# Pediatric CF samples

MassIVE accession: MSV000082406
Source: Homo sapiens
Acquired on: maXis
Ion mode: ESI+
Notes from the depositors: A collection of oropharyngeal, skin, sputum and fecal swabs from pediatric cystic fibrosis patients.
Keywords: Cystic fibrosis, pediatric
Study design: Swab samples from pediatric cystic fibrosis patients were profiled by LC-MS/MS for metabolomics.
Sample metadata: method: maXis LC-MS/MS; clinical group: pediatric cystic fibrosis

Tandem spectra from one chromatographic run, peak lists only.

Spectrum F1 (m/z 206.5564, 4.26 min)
mz:77.042; int:0.495
mz:88.960; int:0.446
mz:105.031; int:0.490
mz:109.063; int:0.466
mz:109.106; int:0.515
mz:121.103; int:0.446
mz:145.049; int:0.534
mz:149.058; int:0.706
mz:155.042; int:0.520
mz:173.048; int:0.892
mz:177.044; int:0.500
mz:178.994; int:0.799
mz:187.048; int:0.427
mz:191.060; int:1.000

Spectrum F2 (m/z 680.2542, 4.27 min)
mz:149.063; int:0.011
mz:167.091; int:0.010
mz:177.112; int:0.018
mz:207.063; int:0.012
mz:243.087; int:0.011
mz:337.105; int:0.449
mz:338.108; int:0.116
mz:339.110; int:0.011
mz:351.205; int:0.011
mz:365.136; int:1.000
mz:366.136; int:0.223
mz:367.135; int:0.025
mz:677.369; int:0.017

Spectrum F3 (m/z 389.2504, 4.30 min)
mz:84.071; int:0.073
mz:149.022; int:0.095
mz:181.016; int:0.070
mz:187.069; int:0.071
mz:191.103; int:0.068
mz:198.150; int:0.089
mz:215.056; int:0.092
mz:229.006; int:0.074
mz:233.059; int:0.067
mz:257.158; int:0.069
mz:286.064; int:0.074
mz:373.202; int:0.173
mz:387.233; int:0.101
mz:389.251; int:1.000

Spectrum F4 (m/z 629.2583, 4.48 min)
mz:95.095; int:0.103
mz:107.047; int:0.152
mz:139.076; int:0.134
mz:147.075; int:0.111
mz:151.038; int:1.000
mz:161.097; int:0.103
mz:169.048; int:0.294
mz:199.061; int:0.111
mz:209.048; int:0.114
mz:281.149; int:0.328
mz:282.148; int:0.111
mz:285.188; int:0.105
mz:313.092; int:0.161
mz:337.108; int:0.401

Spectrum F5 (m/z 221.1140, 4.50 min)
mz:105.034; int:1.000
mz:106.036; int:0.151
mz:123.112; int:0.144
mz:152.019; int:0.171
mz:160.990; int:0.442
mz:165.007; int:0.158
mz:166.089; int:0.149
mz:174.071; int:0.145
mz:179.000; int:0.420
mz:179.063; int:0.139
mz:197.010; int:0.433
mz:199.043; int:0.714
mz:201.039; int:0.157
mz:215.023; int:0.884

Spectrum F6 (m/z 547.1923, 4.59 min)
mz:116.000; int:0.011
mz:133.084; int:0.014
mz:203.070; int:0.014
mz:233.076; int:0.158
mz:251.159; int:0.013
mz:261.106; int:0.028
mz:317.172; int:0.011
mz:318.076; int:0.012
mz:321.178; int:0.025
mz:335.164; int:0.013
mz:337.104; int:1.000
mz:338.107; int:0.234
mz:339.108; int:0.045
mz:491.262; int:0.011

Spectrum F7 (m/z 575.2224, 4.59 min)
mz:107.051; int:0.037
mz:171.073; int:0.037
mz:233.085; int:0.076
mz:259.082; int:0.043
mz:261.107; int:0.318
mz:291.085; int:0.037
mz:337.104; int:0.803
mz:338.101; int:0.050
mz:339.120; int:0.063
mz:349.197; int:0.051
mz:365.015; int:0.042
mz:365.133; int:1.000
mz:366.137; int:0.314
mz:367.147; int:0.043

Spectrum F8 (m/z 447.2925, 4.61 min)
mz:123.046; int:0.045
mz:135.077; int:0.053
mz:151.035; int:0.044
mz:167.071; int:0.052
mz:181.121; int:0.048
mz:205.116; int:0.044
mz:215.028; int:0.075
mz:219.019; int:0.047
mz:219.156; int:0.044
mz:233.072; int:0.043
mz:307.153; int:0.048
mz:384.080; int:0.045
mz:445.259; int:0.048
mz:447.290; int:1.000

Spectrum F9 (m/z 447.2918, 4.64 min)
mz:105.036; int:0.085
mz:138.100; int:0.052
mz:149.062; int:0.047
mz:164.114; int:0.048
mz:189.168; int:0.051
mz:199.045; int:0.086
mz:235.079; int:0.065
mz:239.073; int:0.052
mz:259.035; int:0.048
mz:305.171; int:0.052
mz:305.239; int:0.053
mz:341.177; int:0.046
mz:376.101; int:0.049
mz:447.293; int:1.000

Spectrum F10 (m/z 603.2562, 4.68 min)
mz:133.083; int:0.011
mz:163.074; int:0.010
mz:187.120; int:0.010
mz:241.066; int:0.010
mz:261.109; int:0.140
mz:262.123; int:0.018
mz:363.178; int:0.021
mz:365.134; int:1.000
mz:365.195; int:0.019
mz:366.138; int:0.204
mz:367.145; int:0.041
mz:406.112; int:0.012

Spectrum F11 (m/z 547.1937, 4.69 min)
mz:139.076; int:0.027
mz:221.067; int:0.029
mz:233.079; int:0.153
mz:234.088; int:0.050
mz:240.071; int:0.028
mz:244.094; int:0.030
mz:261.109; int:0.056
mz:263.057; int:0.033
mz:269.061; int:0.028
mz:307.091; int:0.027
mz:307.151; int:0.066
mz:309.208; int:0.050
mz:337.102; int:1.000
mz:338.106; int:0.191

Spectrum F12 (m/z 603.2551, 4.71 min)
mz:97.066; int:0.010
mz:162.110; int:0.010
mz:243.098; int:0.014
mz:261.109; int:0.142
mz:262.109; int:0.035
mz:285.065; int:0.020
mz:290.150; int:0.014
mz:337.100; int:0.035
mz:338.104; int:0.015
mz:365.135; int:1.000
mz:366.139; int:0.123
mz:367.137; int:0.028
mz:367.213; int:0.025
mz:391.210; int:0.010
